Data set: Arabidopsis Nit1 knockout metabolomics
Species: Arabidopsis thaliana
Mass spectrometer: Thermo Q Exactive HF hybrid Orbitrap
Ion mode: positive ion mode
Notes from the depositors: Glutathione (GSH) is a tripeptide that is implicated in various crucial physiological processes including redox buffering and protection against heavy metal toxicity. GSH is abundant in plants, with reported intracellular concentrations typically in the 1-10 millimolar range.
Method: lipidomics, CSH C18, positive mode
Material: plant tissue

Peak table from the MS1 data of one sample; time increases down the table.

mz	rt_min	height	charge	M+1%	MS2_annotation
782.5708	4.61	1.6e9	1	49
195.6390	4.61	1.6e7	-	-
195.6449	4.61	1.0e7	-	-
195.8897	4.61	7.7e6	-	-
812.5559	4.63	2.0e7	1	41	SQDG 32:0, C41H78O12S [M+NH4]+
958.6475	4.63	4.5e7	1	55
800.5369	4.65	7.2e6	-	-
794.5786	4.67	5.5e8	1	50
549.4884	4.67	1.4e8	1	38	C35H65O4+
738.5291	4.67	8.7e7	1	43	PG 32:1, C38H73O10P [M+NH4]+
615.4990	4.67	7.0e7	1	44	C39H67O5+
721.5026	4.67	2.9e7	1	44	C38H73O10P [M+H]+
337.2741	4.67	6.3e6	1	25
597.4880	4.67	5.7e6	1	37
198.6409	4.67	5.5e6	2	14
744.5549	4.67	6.7e7	1	46	C41H78NO8P [M+H]+
799.5335	4.67	1.4e7	-	-
822.6104	4.67	6.8e6	1	56
716.5681	4.68	6.2e7	1	46	C40H78NO9+
554.5150	4.68	1.1e7	1	44	C34H68NO4+
838.5715	4.68	8.9e6	1	49
714.5083	4.72	5.2e8	1	43	PE 34:3, C39H72NO8P [M+H]+
764.5446	4.72	8.2e7	1	44	PG 34:2, C40H75O10P [M+NH4]+
808.5862	4.72	7.5e7	1	53
575.5042	4.72	7.1e7	1	42
747.5182	4.72	2.1e7	1	41	C40H76O10P+
728.5238	4.72	6.7e6	1	43	C40H75NO8P+
740.5241	4.75	4.4e8	1	46	PE 36:4, C41H74NO8P [M+H]+
770.5705	4.75	2.5e7	1	48	C43H80NO8P [M+H]+
984.6634	4.75	1.0e7	1	57
784.5491	4.78	1.8e7	1	48	C43H79NO9P+
820.5950	4.78	1.6e7	1	57
392.7786	4.78	1.1e7	2	56
399.3628	4.79	1.1e7	1	31
391.2848	4.79	7.6e6	-	-
825.5501	4.79	7.4e6	1	55
690.5084	4.80	2.7e7	1	39	C37H73NO8P+
205.0863	4.81	5.5e6	1	15	C12H13O3+
279.1595	4.83	3.4e7	1	18
149.0236	4.83	2.2e7	-	-	C8H5O3+
702.5083	4.83	8.9e6	1	41	PE 33:2, C38H72NO8P [M+H]+
700.5737	4.83	5.8e6	1	48
734.5615	4.84	1.1e7	-	-
411.3627	4.84	7.8e6	1	34	C29H47O+
770.5707	4.86	1.4e8	1	49	C43H80NO8P [M+H]+
732.5553	4.86	1.0e8	1	45
551.5042	4.86	4.3e7	1	39	C35H67O4+
740.5466	4.86	2.8e7	1	43	C38H79NO10P+
149.0235	4.86	2.5e7	1	8	C8H5O3+
130.1592	4.86	1.4e7	-	-	C8H20N+
723.5188	4.86	9.1e6	1	40	C38H75O10P [M+H]+
766.5380	4.86	7.5e6	1	45	PE 38:5, C43H76NO8P [M+H]+
745.5004	4.86	6.0e6	1	45	C38H75O10P [M+Na]+
186.0584	4.87	1.1e7	-	-
850.5970	4.88	9.4e6	1	53
946.6475	4.88	5.6e6	1	58
796.5864	4.90	2.8e7	1	50	C45H83NO8P+
603.5355	4.90	8.8e6	1	40	C39H71O4+
880.5926	4.90	6.3e6	1	52	PI 36:2, C45H83O13P [M+NH4]+
149.0236	4.91	1.9e7	-	-	C8H5O3+
577.5198	4.93	4.6e7	1	41	C37H69O4+
766.5602	4.93	4.1e7	1	47	PG 34:1, C40H77O10P [M+NH4]+
749.5348	4.93	1.1e7	1	39	C40H77O10P [M+H]+
744.5640	4.93	8.4e6	1	49
780.5522	4.94	8.8e6	1	48	C42H80NO8P [M+Na]+
189.8897	4.97	1.2e7	-	-
758.5709	4.98	2.6e9	1	47	PC 34:2, C42H80NO8P [M+H]+
189.6391	4.98	2.7e7	-	-
189.6446	4.98	1.8e7	2	12
337.2741	4.98	9.6e6	1	23	C21H37O3+
717.5914	4.98	9.2e6	1	59	SM 35:1;O2, C40H81N2O6P [M+H]+
189.8952	4.98	7.9e6	-	-
575.5044	4.98	6.1e6	1	42	C37H67O4+
934.6473	4.99	1.5e8	1	59
313.2740	5.00	1.1e7	1	25	C19H37O3+
630.5095	5.00	6.8e6	1	48	DG 36:6, C39H64O5 [M+NH4]+
788.5446	5.00	6.1e6	1	51	PS 36:2, C42H78NO10P [M+H]+
939.6024	5.01	5.8e6	1	62
784.5865	5.03	9.0e8	1	50
770.5789	5.03	2.0e8	1	48
591.4990	5.03	2.5e7	1	38
775.5344	5.03	2.0e7	1	50
874.6179	5.03	1.2e7	1	47
196.1430	5.03	9.7e6	2	14
806.5676	5.03	7.8e6	1	51
728.5239	5.03	6.2e6	1	41
196.1488	5.03	5.8e6	2	13
808.5467	5.03	5.4e6	1	53
960.6629	5.06	7.2e6	1	58
796.5943	5.06	1.6e8	1	50
413.3783	5.06	5.7e7	1	33
617.5146	5.06	1.9e7	1	48	C39H69O5+
149.0235	5.07	2.0e7	-	-	C8H5O3+
801.5495	5.09	4.1e7	1	49
810.6020	5.12	4.9e7	1	53	C46H84NO8P [M+H]+
746.5706	5.12	1.7e7	1	49
716.5242	5.13	7.6e8	1	44	PE 34:2, C39H74NO8P [M+H]+
179.1276	5.13	8.0e6	-	-
732.5546	5.13	7.1e6	1	50
575.5038	5.13	6.8e6	1	38
730.5390	5.13	6.2e6	1	48	C40H77NO8P+
784.5866	5.16	9.2e8	1	49
196.1430	5.16	9.8e6	2	12
196.1488	5.16	6.1e6	2	12
742.5395	5.19	9.9e7	1	45	PE 36:3, C41H76NO8P [M+H]+
960.6630	5.19	6.0e7	1	57
966.6219	5.19	1.0e7	-	-
814.5605	5.19	7.2e6	1	42
840.5874	5.19	6.0e6	1	50	SQDG 34:0, C43H82O12S [M+NH4]+
806.5679	5.19	5.9e6	1	48
445.3681	5.20	8.3e6	1	35	C29H49O3+
822.6101	5.20	7.8e6	1	46
965.6185	5.21	1.8e7	-	-
919.5587	5.21	6.9e6	1	63
430.3807	5.24	2.0e7	1	31
429.3733	5.24	9.7e6	-	-
577.5199	5.24	1.2e7	1	39	C37H69O4+
766.5605	5.24	1.0e7	1	46	PG 34:1, C40H77O10P [M+NH4]+
885.5543	5.24	6.8e6	1	60
907.5238	5.26	2.1e8	1	74
772.5863	5.28	4.8e7	1	48	C43H82NO8P [M+H]+
929.5049	5.28	6.8e6	1	78
768.5553	5.30	1.3e7	1	48
392.7785	5.30	5.5e6	2	50
397.3835	5.30	1.2e7	1	32
742.5399	5.32	2.7e8	1	46	PE 36:3, C41H76NO8P [M+H]+
798.6021	5.32	4.6e7	1	51	C45H85NO8P+
149.0236	5.32	3.0e7	1	9	C8H5O3+
784.5497	5.32	1.2e7	1	50	C43H79NO9P+
764.5214	5.32	1.2e7	1	46	C41H76NO8P [M+Na]+
784.5914	5.32	9.7e6	1	45
391.2848	5.32	9.0e6	1	30
889.5125	5.32	7.2e6	1	81
611.5562	5.32	6.3e6	1	47
887.5687	5.32	5.5e6	1	67
789.5502	5.33	6.4e6	1	49
734.5712	5.36	2.1e7	1	45
915.6032	5.37	2.2e7	1	56
910.6480	5.38	1.6e7	1	53
637.4814	5.40	5.5e6	1	41
632.5260	5.41	4.4e7	1	43	DG 36:5, C39H66O5 [M+NH4]+
782.5680	5.42	7.3e6	1	49
760.5867	5.44	6.3e8	1	47	C42H82NO8P [M+H]+
579.5355	5.44	3.6e7	1	42	C37H71O4+
751.5500	5.44	7.9e6	1	42
190.1431	5.44	6.5e6	2	11
936.6632	5.45	3.9e7	1	51
768.5758	5.45	2.2e7	1	44	PG 34:0, C40H79O10P [M+NH4]+
730.5393	5.45	8.5e6	1	41	PE 35:2, C40H76NO8P [M+H]+
339.2899	5.45	8.2e6	1	21	C21H39O3+
772.5942	5.45	1.4e8	1	47
313.2741	5.45	9.9e6	1	21	C19H37O3+
575.5041	5.46	8.1e6	1	37	C37H67O4+
777.5498	5.48	3.0e7	1	48
941.6188	5.48	8.4e6	1	58
907.5235	5.53	6.2e7	1	75
798.6100	5.53	1.8e7	1	51
803.5656	5.53	1.2e7	1	55
740.5473	5.56	7.2e6	1	45	C45H74NO7+
905.5802	5.56	7.0e6	1	63
808.5837	5.57	1.6e7	1	50
786.6024	5.58	6.0e8	1	49	C44H85NO8P+
196.6469	5.58	6.4e6	2	12
962.6789	5.60	1.0e7	1	54
816.5760	5.60	6.0e6	1	50	PS 38:2, C44H82NO10P [M+H]+
812.6175	5.61	2.0e7	1	52	C46H87NO8P+
718.5394	5.61	1.9e7	1	47	PE 34:1, C39H76NO8P [M+H]+
967.6343	5.62	5.9e6	1	53
149.0236	5.64	2.3e7	-	-	C8H5O3+
803.5657	5.65	1.7e7	1	52
798.6100	5.65	1.1e7	1	52
149.0236	5.70	2.3e7	-	-	C8H5O3+
891.5282	5.71	7.6e6	1	75
749.6243	5.73	1.4e7	1	60	C53H81O2+
789.6168	5.73	5.7e6	1	57
784.6616	5.74	2.7e7	1	57
744.5556	5.76	7.2e7	1	46
774.6022	5.76	1.1e7	1	46
766.5371	5.76	6.1e6	1	41
812.6181	5.78	1.4e7	1	51	C46H87NO8P+
149.0236	5.81	2.4e7	-	-	C8H5O3+
608.5259	5.85	6.5e7	1	41
613.4811	5.85	2.8e7	1	40
784.6615	5.86	6.0e6	1	53
634.5415	5.86	2.2e7	1	46
639.4969	5.86	8.6e6	1	43
663.4550	5.91	2.4e8	1	47
680.4816	5.91	1.1e8	1	47
750.5596	5.91	6.0e7	1	53
708.5135	5.91	3.5e7	1	48
764.5752	5.91	2.3e7	1	57
552.5360	5.91	2.3e7	1	39	Cer 35:1;O2, C35H69NO3 [M+H]+
685.4367	5.91	1.9e7	1	44
534.5253	5.91	8.0e6	1	39	Cer 35:1;O2, C35H69NO3 [M+H-H2O]+
574.5178	5.91	6.5e6	1	36	C35H69NNaO3+
707.4925	5.91	6.1e6	-	-
149.0236	5.92	2.4e7	-	-	C8H5O3+
774.6105	5.95	4.7e7	1	50
779.5657	5.95	4.1e7	1	48
749.6246	6.00	7.1e6	1	60	C53H81O2+
938.6795	6.01	5.8e6	1	53
550.6297	6.02	1.3e7	1	46
943.6346	6.03	1.1e7	1	57
186.0584	6.04	1.2e7	-	-
864.6551	6.06	1.1e7	-	-
838.6394	6.06	6.5e6	1	51	C46H89NO10 [M+Na]+
784.6618	6.07	1.1e7	1	53
788.6179	6.08	8.6e7	1	50	C44H87NO8P+
842.6731	6.08	4.3e7	1	54
816.6574	6.09	2.8e7	1	52
680.6207	6.09	6.7e6	1	55	C42H82NO5+
865.6584	6.09	6.2e6	-	-
149.0236	6.11	2.3e7	-	-	C8H5O3+
885.5544	6.13	4.4e7	1	63
893.5442	6.19	6.3e8	1	72
892.5371	6.19	6.7e7	-	-
223.3819	6.19	6.7e6	2	39
768.5785	6.19	1.2e7	-	-
769.5818	6.22	6.3e6	1	28
814.6333	6.25	6.9e6	1	56	C46H88NO8P [M+H]+
844.6077	6.25	5.6e6	1	53	PS 40:2, C46H86NO10P [M+H]+
679.6190	6.27	2.1e7	1	54
732.6667	6.27	8.5e6	1	55	C50H86NO2+
697.6292	6.28	1.3e7	1	56
885.5539	6.30	1.7e7	1	62
784.6614	6.31	1.5e7	1	56
737.6221	6.31	5.9e6	-	-
610.5415	6.32	9.1e7	1	42
615.4966	6.32	3.6e7	1	40
638.5734	6.32	5.6e6	1	45
149.0236	6.33	2.4e7	-	-	C8H5O3+
636.5567	6.39	5.5e6	1	41	DG 36:3, C39H70O5 [M+NH4]+
149.0235	6.42	2.4e7	-	-	C8H5O3+
772.5862	6.42	9.9e6	1	49
580.5460	6.44	1.3e7	1	44
915.5257	6.45	6.1e6	1	76
893.5442	6.47	1.2e8	1	75
892.5357	6.47	7.1e6	-	-
636.5573	6.51	6.0e6	1	45	DG 36:3, C39H70O5 [M+NH4]+
569.4357	6.54	5.6e6	1	43
679.6193	6.57	5.9e6	-	-
149.0236	6.58	2.8e7	-	-	C8H5O3+
680.6210	6.61	8.1e6	1	40	C42H81NO5 [M+H]+
798.6023	6.61	6.2e6	1	48	PE 40:3, C45H84NO8P [M+H]+
545.5091	6.63	1.3e7	1	44
149.0236	6.64	2.4e7	-	-	C8H5O3+
789.6167	6.68	2.1e7	1	59
784.6616	6.68	6.0e7	1	60
749.6244	6.68	5.2e7	1	56	C53H81O2+
812.6936	6.68	6.1e6	1	62
548.5046	6.73	1.2e8	1	38	C35H66NO3+
846.6951	6.73	8.8e6	-	-
475.4151	6.73	8.4e6	1	32
870.7042	6.73	8.3e6	1	56
576.5362	6.73	6.4e6	1	44
844.6888	6.75	5.3e7	1	53	C48H93NO10 [M+H]+
866.6706	6.75	1.9e7	1	53	C48H93NO10 [M+Na]+
682.6357	6.75	8.2e6	1	46	C42H84NO5+
869.5591	6.77	9.1e6	1	60
149.0236	6.80	3.0e7	-	-	C8H5O3+
758.2228	6.84	9.8e6	1	72
872.6381	6.87	6.9e6	1	54
149.0236	6.94	3.8e7	1	9	C8H5O3+
301.1415	6.98	6.4e6	-	-
638.5733	6.99	6.7e6	1	45	DG 36:2, C39H72O5 [M+NH4]+
643.5286	6.99	5.6e6	1	44
149.0236	7.02	2.8e7	-	-	C8H5O3+
826.6338	7.03	6.2e6	1	51	PE 42:3, C47H88NO8P [M+H]+
800.6181	7.06	2.1e7	1	50	PE 40:2, C45H86NO8P [M+H]+
784.6614	7.11	7.0e6	1	57
798.6411	7.12	6.2e6	1	57
149.0236	7.15	2.6e7	-	-	C8H5O3+
747.6818	7.15	7.7e6	-	-
149.0236	7.19	2.8e7	-	-	C8H5O3+
782.6458	7.21	1.3e7	1	56
747.6089	7.21	1.1e7	1	60
871.5751	7.24	1.1e9	1	63
826.6336	7.24	1.2e7	1	51	PE 42:3, C47H88NO8P [M+H]+
893.5562	7.24	1.0e7	1	69
218.1403	7.24	7.3e6	-	-
217.8897	7.26	1.2e7	-	-
871.6749	7.27	7.4e6	1	61
871.6537	7.27	7.3e6	1	61
217.8965	7.27	7.1e6	-	-
682.6355	7.29	1.2e7	1	43	C42H83NO5 [M+H]+
149.0236	7.32	2.4e7	-	-	C8H5O3+
149.0236	7.35	3.0e7	-	-	C8H5O3+
747.6087	7.39	9.5e6	1	62
894.7012	7.39	8.0e6	1	52
872.7185	7.41	3.7e7	1	57
854.6881	7.41	3.3e7	1	61	C53H92NO7+
814.6719	7.41	8.6e6	1	60
710.6668	7.41	5.6e6	1	47	C44H87NO5 [M+H]+
832.2421	7.41	2.0e8	1	79
871.5746	7.44	4.8e8	1	61
648.6087	7.44	1.2e8	1	50
614.5730	7.44	3.4e7	1	37	DG 34:0, C37H72O5 [M+NH4]+
579.5352	7.44	1.8e7	1	40	C37H71O4+
893.5560	7.44	1.4e7	1	62
782.6457	7.44	1.2e7	1	62
630.5981	7.44	5.8e6	1	47
613.5715	7.45	1.5e7	-	-
619.5279	7.45	9.1e6	1	44
784.6587	7.47	5.8e6	1	54
149.0236	7.53	3.2e7	-	-	C8H5O3+
666.6408	7.57	9.6e6	1	44	C42H84NO4+
301.1415	7.62	6.1e6	1	19
842.6884	7.66	5.5e6	1	58	C52H88O7 [M+NH4]+
768.6666	7.70	2.4e8	1	59
828.6491	7.70	6.3e7	1	53	PE 42:2, C47H90NO8P [M+H]+
773.6213	7.70	1.2e7	1	59
751.6398	7.70	9.8e6	1	62	C53H83O2+
732.6667	7.70	5.8e6	1	50	C50H86NO2+
850.6311	7.70	5.6e6	1	56	C47H90NNaO8P+
648.6089	7.73	8.4e7	1	52
613.5715	7.74	7.2e6	1	53
149.0236	7.81	3.6e7	-	-	C8H5O3+
861.6593	7.86	8.4e6	1	54
856.7041	7.86	2.8e7	1	63
668.6563	7.86	1.0e7	1	52
906.2615	7.93	4.5e8	1	88
149.0235	7.93	3.7e7	1	10	C8H5O3+
149.0236	7.97	3.1e7	-	-	C8H5O3+
301.1414	7.99	7.1e6	1	19
149.0235	8.04	3.7e7	-	-	C8H5O3+
642.6041	8.08	1.3e8	1	41	DG 36:0, C39H76O5 [M+NH4]+
607.5666	8.08	7.2e7	1	45	C39H75O4+
814.6721	8.08	2.7e7	1	57
341.3053	8.08	1.2e7	1	22	C21H41O3+
647.5593	8.09	3.7e7	1	44
818.6880	8.09	8.5e6	1	60	C50H92NO7+
149.0236	8.16	3.2e7	-	-	C8H5O3+
301.1415	8.16	6.7e6	1	18
694.6723	8.21	7.6e6	1	47
688.6406	8.24	6.0e6	1	52
149.0236	8.27	3.1e7	-	-	C8H5O3+
832.7039	8.28	5.0e7	1	57	C51H94NO7+
397.3834	8.28	2.4e7	1	33
856.6802	8.28	9.7e6	1	53	PE 44:2, C49H94NO8P [M+H]+
537.4450	8.31	1.1e8	1	36
536.4382	8.31	6.7e7	-	-
581.4360	8.31	1.4e7	1	49	C41H57O2+
837.6590	8.31	1.2e7	1	56
535.4306	8.31	8.7e6	-	-
858.7220	8.31	7.2e6	1	60
695.6138	8.31	6.0e6	1	43
681.6346	8.34	7.9e7	1	57
698.6614	8.34	3.3e7	1	55
716.6720	8.35	8.5e8	1	55
179.1645	8.35	8.8e6	-	-
179.1696	8.35	5.8e6	2	13
850.6183	8.35	5.8e6	1	53
721.6263	8.36	6.6e7	1	57
149.0236	8.40	2.9e7	-	-	C8H5O3+
980.2804	8.42	2.8e8	1	94
714.6561	8.44	9.2e6	1	60
149.0236	8.45	2.9e7	-	-	C8H5O3+
864.6338	8.48	9.3e7	1	63
886.6154	8.48	1.5e7	1	64
149.0235	8.50	2.9e7	-	-	C8H5O3+
812.6567	8.53	1.9e7	1	58
890.7248	8.53	8.9e6	1	60
817.6120	8.53	5.8e6	1	61
795.6301	8.53	5.4e6	1	60
149.0236	8.62	3.8e7	1	9	C8H5O3+
301.1414	8.64	7.5e6	1	19
716.6719	8.67	5.5e6	1	55
149.0236	8.69	3.5e7	1	9	C8H5O3+
768.6668	8.71	4.7e7	1	58
773.6215	8.71	9.0e6	1	57
751.6395	8.71	6.7e6	1	55
149.0236	8.74	3.6e7	-	-	C8H5O3+
654.6562	8.77	1.8e7	1	53	C45H84NO+
659.6115	8.77	8.6e6	1	46
1054.2997	8.86	2.9e8	1	103
892.7407	8.91	1.7e7	1	67	TG 54:8, C57H94O6 [M+NH4]+
897.6959	8.91	6.6e6	1	59	C57H94O6 [M+Na]+
149.0236	8.92	4.1e7	1	9	C8H5O3+
301.1415	8.99	9.6e6	1	18
749.6970	9.12	2.7e7	1	60
766.7238	9.12	1.2e7	1	61
784.7348	9.14	3.8e8	1	60
789.6890	9.14	3.1e7	1	60
149.0236	9.21	3.8e7	-	-	C8H5O3+
301.1414	9.22	9.4e6	1	18
1128.3182	9.25	2.8e8	1	109
125.5881	9.25	1.1e7	3	17
125.4772	9.25	1.1e7	3	13
125.3661	9.25	9.8e6	3	27
125.6992	9.25	7.0e6	-	-
766.6511	9.30	4.9e8	1	59
771.6056	9.30	3.4e7	1	61
749.6242	9.30	1.7e7	1	59
894.7559	9.30	2.0e7	1	65
149.0236	9.32	3.0e7	-	-	C8H5O3+
149.0236	9.35	3.5e7	-	-	C8H5O3+
149.0236	9.41	3.5e7	-	-	C8H5O3+
301.1415	9.45	1.2e7	1	18
149.0236	9.46	3.8e7	1	8	C8H5O3+
160.0759	9.49	5.6e6	1	10	C10H10NO+
